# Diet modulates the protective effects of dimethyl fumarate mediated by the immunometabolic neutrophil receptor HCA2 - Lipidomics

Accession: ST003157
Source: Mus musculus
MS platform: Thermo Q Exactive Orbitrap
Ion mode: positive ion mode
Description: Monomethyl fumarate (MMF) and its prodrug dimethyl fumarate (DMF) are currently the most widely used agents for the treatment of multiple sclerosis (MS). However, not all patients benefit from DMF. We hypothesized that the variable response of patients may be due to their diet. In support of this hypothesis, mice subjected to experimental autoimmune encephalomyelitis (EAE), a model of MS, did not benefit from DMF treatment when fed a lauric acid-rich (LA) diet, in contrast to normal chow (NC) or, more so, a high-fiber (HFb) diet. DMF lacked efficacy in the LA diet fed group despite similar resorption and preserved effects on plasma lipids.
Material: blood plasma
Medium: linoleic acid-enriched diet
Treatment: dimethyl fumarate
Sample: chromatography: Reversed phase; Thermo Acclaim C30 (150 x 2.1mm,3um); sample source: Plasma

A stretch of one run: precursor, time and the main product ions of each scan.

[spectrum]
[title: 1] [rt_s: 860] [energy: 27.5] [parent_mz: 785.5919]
mass/charge	I
184.074	1.000
91.954	0.083
185.078	0.078
86.097	0.042
91.947	0.036
111.971	0.024
125.000	0.024
69.020	0.020

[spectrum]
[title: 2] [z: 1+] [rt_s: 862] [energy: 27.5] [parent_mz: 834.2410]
mass/charge	I
355.071	1.000
299.063	0.936
239.096	0.852
91.058	0.754
357.069	0.739
167.056	0.530
356.071	0.514
301.060	0.500
359.029	0.382
300.063	0.336
73.047	0.319
225.044	0.288
285.009	0.266
361.029	0.248
149.045	0.219
240.097	0.218
241.093	0.176
221.085	0.175
417.036	0.174
360.029	0.170
287.009	0.144
114.074	0.137
91.953	0.124
415.040	0.117
169.054	0.114
344.979	0.112
226.046	0.103
418.998	0.093

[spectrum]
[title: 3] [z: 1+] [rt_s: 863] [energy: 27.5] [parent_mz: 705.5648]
mass/charge	I
705.565	1.000
91.952	0.471
505.389	0.358
439.380	0.340
461.362	0.318
299.225	0.211
267.194	0.164
184.075	0.110
232.265	0.104
85.101	0.099

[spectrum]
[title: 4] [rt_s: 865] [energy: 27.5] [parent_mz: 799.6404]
mass/charge	I
184.074	1.000
86.097	0.041
91.952	0.033
185.077	0.027

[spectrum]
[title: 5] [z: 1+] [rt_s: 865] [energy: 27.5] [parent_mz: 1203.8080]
mass/charge	I
1203.814	1.000
91.952	0.332
1158.253	0.094
894.668	0.092
146.982	0.085
166.010	0.084
102.117	0.080
83.979	0.073

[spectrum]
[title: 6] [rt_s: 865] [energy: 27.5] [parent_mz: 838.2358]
mass/charge	I
184.074	1.000
91.953	0.314
358.072	0.141
91.058	0.116
146.981	0.110
676.036	0.092
98.877	0.089
359.780	0.089
184.131	0.084
126.071	0.083

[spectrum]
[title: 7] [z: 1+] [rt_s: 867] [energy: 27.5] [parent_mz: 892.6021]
mass/charge	I
146.982	1.000
641.550	0.769
184.074	0.480
765.545	0.403
86.097	0.332
619.568	0.285
824.614	0.262
91.953	0.209
522.005	0.081
191.910	0.076
140.972	0.071
423.389	0.070
85.072	0.070
371.701	0.069

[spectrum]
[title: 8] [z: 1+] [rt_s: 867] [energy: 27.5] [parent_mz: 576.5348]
mass/charge	I
91.953	1.000
129.429	0.310
121.082	0.276
86.828	0.274
70.982	0.265
54.773	0.245

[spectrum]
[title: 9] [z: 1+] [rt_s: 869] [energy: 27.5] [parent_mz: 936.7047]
mass/charge	I
577.521	1.000
91.952	0.287
219.174	0.200
285.007	0.090
168.923	0.064
77.946	0.059
89.087	0.058

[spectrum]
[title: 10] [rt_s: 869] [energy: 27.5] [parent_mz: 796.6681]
mass/charge	I
184.074	1.000
146.983	0.349
250.254	0.325
86.097	0.305
91.952	0.286
737.554	0.236
613.571	0.234
264.268	0.231
774.466	0.112
113.103	0.102
238.248	0.100

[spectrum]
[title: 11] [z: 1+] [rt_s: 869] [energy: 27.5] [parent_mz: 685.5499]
mass/charge	I
91.949	1.000
91.955	0.646
162.020	0.344
432.256	0.331
279.825	0.329
64.032	0.268

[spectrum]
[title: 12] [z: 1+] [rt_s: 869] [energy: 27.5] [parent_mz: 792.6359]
mass/charge	I
792.636	1.000
184.074	0.700
91.950	0.186
88.070	0.070
255.189	0.056
552.746	0.055
273.032	0.054
516.091	0.053
549.349	0.050

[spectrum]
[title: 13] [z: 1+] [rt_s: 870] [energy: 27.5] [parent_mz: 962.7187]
mass/charge	I
603.536	1.000
91.950	0.503
826.570	0.398
219.175	0.217
73.892	0.104
91.925	0.097

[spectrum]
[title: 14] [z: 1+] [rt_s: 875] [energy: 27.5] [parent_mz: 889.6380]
mass/charge	I
638.587	1.000
762.583	0.623
86.097	0.227
91.950	0.187
146.983	0.183
821.641	0.109
675.632	0.073
408.346	0.072
493.091	0.067
138.851	0.058

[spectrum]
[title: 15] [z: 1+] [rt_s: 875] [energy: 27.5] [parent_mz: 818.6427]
mass/charge	I
184.074	1.000
818.650	0.217
91.954	0.106
91.948	0.087
86.097	0.070
307.046	0.040
75.909	0.037

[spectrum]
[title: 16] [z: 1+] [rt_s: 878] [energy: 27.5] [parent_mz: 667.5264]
mass/charge	I
667.530	1.000
91.954	0.146
91.948	0.058
320.393	0.039
341.303	0.035
176.144	0.031
85.102	0.030

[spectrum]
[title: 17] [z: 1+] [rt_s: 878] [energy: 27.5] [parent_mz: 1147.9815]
mass/charge	I
617.513	1.000
553.460	0.256
91.954	0.103
91.948	0.071
1045.377	0.043
765.492	0.039
497.346	0.038
184.221	0.034
288.806	0.034
83.045	0.031
82.972	0.030

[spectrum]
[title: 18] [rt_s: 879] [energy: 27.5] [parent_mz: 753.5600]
mass/charge	I
250.254	1.000
184.074	0.840
251.257	0.532
91.949	0.437
264.270	0.382
164.009	0.330
120.967	0.249
265.273	0.191
710.514	0.159
236.239	0.147
307.299	0.134
237.244	0.122
669.778	0.113
353.293	0.113
95.086	0.106

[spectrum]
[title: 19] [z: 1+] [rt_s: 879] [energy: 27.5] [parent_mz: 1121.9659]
mass/charge	I
91.954	1.000
91.947	0.315
591.499	0.302
553.462	0.298
269.970	0.236
468.463	0.225
80.912	0.205

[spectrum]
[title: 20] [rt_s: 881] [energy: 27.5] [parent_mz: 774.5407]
mass/charge	I
184.074	1.000
86.097	0.035

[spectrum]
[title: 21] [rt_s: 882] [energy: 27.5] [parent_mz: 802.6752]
mass/charge	I
184.074	1.000
86.097	0.038
185.078	0.030

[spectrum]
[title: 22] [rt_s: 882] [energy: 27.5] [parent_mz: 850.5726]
mass/charge	I
184.074	1.000
86.097	0.038

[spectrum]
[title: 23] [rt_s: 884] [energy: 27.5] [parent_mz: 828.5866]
mass/charge	I
184.074	1.000
164.009	0.049
687.570	0.046
120.967	0.040
785.542	0.036
86.097	0.030
71.086	0.025
85.101	0.021

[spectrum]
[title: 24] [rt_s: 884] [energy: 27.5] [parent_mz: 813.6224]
mass/charge	I
184.074	1.000
86.097	0.037

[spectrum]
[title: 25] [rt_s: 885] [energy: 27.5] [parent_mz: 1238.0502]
mass/charge	I
643.530	1.000
617.513	0.563
91.949	0.307
91.955	0.237
963.109	0.164
468.757	0.150
751.807	0.140

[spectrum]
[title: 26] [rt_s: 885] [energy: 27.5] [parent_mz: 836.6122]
mass/charge	I
653.609	1.000
184.074	0.747
86.097	0.360
146.982	0.313
777.605	0.312
652.602	0.093
91.949	0.064
613.610	0.051
87.100	0.043
434.452	0.039
184.911	0.035
776.594	0.035
87.048	0.034
185.078	0.033
376.229	0.031
653.716	0.024

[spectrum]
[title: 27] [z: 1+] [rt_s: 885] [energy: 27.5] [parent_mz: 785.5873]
mass/charge	I
184.074	1.000
91.951	0.126
185.077	0.087
86.097	0.073
319.946	0.036
249.297	0.033
127.126	0.031
252.904	0.029
83.006	0.029
93.862	0.028

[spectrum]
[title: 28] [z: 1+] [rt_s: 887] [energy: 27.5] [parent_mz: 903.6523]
mass/charge	I
652.603	1.000
776.596	0.590
86.097	0.221
835.670	0.150
146.982	0.146
91.949	0.025

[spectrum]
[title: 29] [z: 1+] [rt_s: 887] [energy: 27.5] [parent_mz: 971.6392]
mass/charge	I
652.602	1.000
776.595	0.491
86.097	0.171
91.952	0.130
146.983	0.117
835.668	0.087
534.103	0.036
866.506	0.034
925.629	0.033
846.143	0.031
74.986	0.024

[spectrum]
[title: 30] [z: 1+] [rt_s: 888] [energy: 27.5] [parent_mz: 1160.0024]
mass/charge	I
633.509	1.000
184.074	0.604
549.488	0.346
91.954	0.281
91.948	0.280
313.971	0.159
340.797	0.123
137.113	0.122

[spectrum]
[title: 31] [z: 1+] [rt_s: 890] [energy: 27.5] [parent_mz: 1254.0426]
mass/charge	I
633.509	1.000
643.530	0.974
91.951	0.204
433.328	0.173
411.346	0.160
461.359	0.078
1054.066	0.069
379.139	0.060
217.146	0.056
619.257	0.055
297.863	0.051

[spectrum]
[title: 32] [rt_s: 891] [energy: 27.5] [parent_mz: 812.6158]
mass/charge	I
184.074	1.000
86.097	0.049
146.982	0.025

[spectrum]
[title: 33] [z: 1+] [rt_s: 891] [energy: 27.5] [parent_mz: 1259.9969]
mass/charge	I
91.953	1.000
1209.016	0.364
684.958	0.318
577.669	0.309
104.062	0.292
360.254	0.290
219.100	0.273
304.981	0.271
308.143	0.263

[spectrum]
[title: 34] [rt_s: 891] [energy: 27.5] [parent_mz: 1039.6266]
mass/charge	I
652.601	1.000
776.592	0.993
835.666	0.426
91.949	0.369
86.097	0.299
91.955	0.231
927.160	0.147
957.522	0.146
677.845	0.138
270.174	0.131
235.270	0.130

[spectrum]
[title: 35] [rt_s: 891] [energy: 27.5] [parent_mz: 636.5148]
mass/charge	I
91.949	1.000
636.515	0.899
91.955	0.322
435.334	0.303
414.360	0.291
553.929	0.273
184.179	0.256
182.872	0.246
268.720	0.244
202.198	0.230
109.095	0.226
319.928	0.225

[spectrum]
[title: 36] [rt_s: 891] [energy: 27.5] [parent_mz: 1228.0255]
mass/charge	I
91.953	1.000
633.509	0.287
802.756	0.196
948.436	0.195
617.515	0.194
792.624	0.175
410.898	0.175
239.095	0.171
443.501	0.169
267.206	0.160

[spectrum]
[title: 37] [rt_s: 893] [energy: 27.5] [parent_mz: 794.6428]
mass/charge	I
184.074	1.000
91.949	0.061
264.269	0.049
86.097	0.037
421.260	0.029
121.878	0.027
175.135	0.025
456.130	0.025
148.167	0.025
436.980	0.024

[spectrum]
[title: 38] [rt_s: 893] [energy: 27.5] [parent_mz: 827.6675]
mass/charge	I
184.074	1.000
185.078	0.153
186.078	0.060
86.097	0.040
91.954	0.022

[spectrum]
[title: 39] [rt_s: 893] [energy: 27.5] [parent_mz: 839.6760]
mass/charge	I
184.074	1.000
146.982	0.982
656.603	0.442
86.097	0.393
655.611	0.274
780.588	0.206
654.608	0.187
91.954	0.154
634.581	0.149
147.986	0.109
779.612	0.086
185.077	0.081
139.134	0.063
437.144	0.059
79.093	0.058
427.451	0.056
65.049	0.048

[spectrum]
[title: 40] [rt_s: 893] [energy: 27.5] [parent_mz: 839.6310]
mass/charge	I
146.982	1.000
184.074	0.721
86.097	0.429
656.604	0.417
91.952	0.280
780.594	0.244
654.609	0.196
655.608	0.186
634.587	0.153
779.610	0.089
87.100	0.087
823.880	0.076
661.741	0.070
312.829	0.064
721.368	0.063
160.017	0.060

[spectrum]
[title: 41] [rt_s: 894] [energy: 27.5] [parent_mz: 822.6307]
mass/charge	I
184.074	1.000
639.589	0.245
822.638	0.165
91.953	0.150
86.097	0.136
763.574	0.117
146.982	0.103
409.449	0.049
507.110	0.043
474.216	0.042
529.077	0.041
127.955	0.039
59.972	0.036
72.996	0.034

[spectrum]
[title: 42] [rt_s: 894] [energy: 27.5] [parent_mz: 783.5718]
mass/charge	I
184.074	1.000
91.952	0.201
185.078	0.130
146.982	0.119
600.508	0.059
277.273	0.055
86.097	0.050
642.920	0.048
266.732	0.047
276.271	0.047
129.036	0.041
188.831	0.041
378.126	0.041
748.127	0.040

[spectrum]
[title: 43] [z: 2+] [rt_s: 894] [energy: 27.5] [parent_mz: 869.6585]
mass/charge	I
184.074	1.000
185.076	0.153
1291.600	0.124
1210.749	0.116
686.244	0.116
231.817	0.077
189.844	0.076
175.442	0.076
150.169	0.071

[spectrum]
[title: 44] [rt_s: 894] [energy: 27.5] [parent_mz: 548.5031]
mass/charge	I
91.950	1.000
340.348	0.335
231.998	0.334
316.109	0.330
351.885	0.319

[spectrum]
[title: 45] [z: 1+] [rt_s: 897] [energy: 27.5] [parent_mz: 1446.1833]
mass/charge	I
653.607	1.000
652.602	0.979
777.597	0.624
776.597	0.604
146.982	0.188
836.673	0.183
835.669	0.170
1390.561	0.041
687.355	0.037
548.748	0.034

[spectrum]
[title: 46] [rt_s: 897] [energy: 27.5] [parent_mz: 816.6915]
mass/charge	I
184.074	1.000
185.077	0.086
186.078	0.065
86.097	0.035

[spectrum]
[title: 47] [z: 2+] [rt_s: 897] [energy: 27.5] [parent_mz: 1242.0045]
mass/charge	I
652.602	1.000
776.595	0.947
835.669	0.478
653.605	0.314
777.598	0.284
836.672	0.189
612.609	0.022

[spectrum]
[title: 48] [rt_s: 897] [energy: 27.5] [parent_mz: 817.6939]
mass/charge	I
184.074	1.000
185.078	0.152
186.078	0.040
86.097	0.035

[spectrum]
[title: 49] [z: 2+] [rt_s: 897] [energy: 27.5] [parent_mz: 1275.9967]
mass/charge	I
776.596	1.000
652.602	0.958
835.668	0.653
777.599	0.283
653.607	0.253
836.672	0.241
1649.437	0.022

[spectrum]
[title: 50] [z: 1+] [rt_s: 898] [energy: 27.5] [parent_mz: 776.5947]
mass/charge	I
184.074	1.000
652.602	0.561
185.078	0.198
146.982	0.137
241.094	0.084
91.953	0.082
239.095	0.078
167.056	0.078
186.079	0.059
352.063	0.056
300.063	0.054
299.062	0.052
225.044	0.044
227.042	0.037
86.096	0.035
302.060	0.031
764.083	0.031
301.061	0.029
579.461	0.029
226.044	0.027
483.087	0.027
59.937	0.025

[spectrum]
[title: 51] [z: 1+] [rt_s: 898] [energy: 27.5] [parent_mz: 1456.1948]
mass/charge	I
652.602	1.000
776.596	0.576
653.605	0.250
777.594	0.164
835.660	0.128
146.982	0.090
652.500	0.074
898.232	0.070
231.104	0.066
133.948	0.061
523.409	0.059
152.987	0.058
195.211	0.058
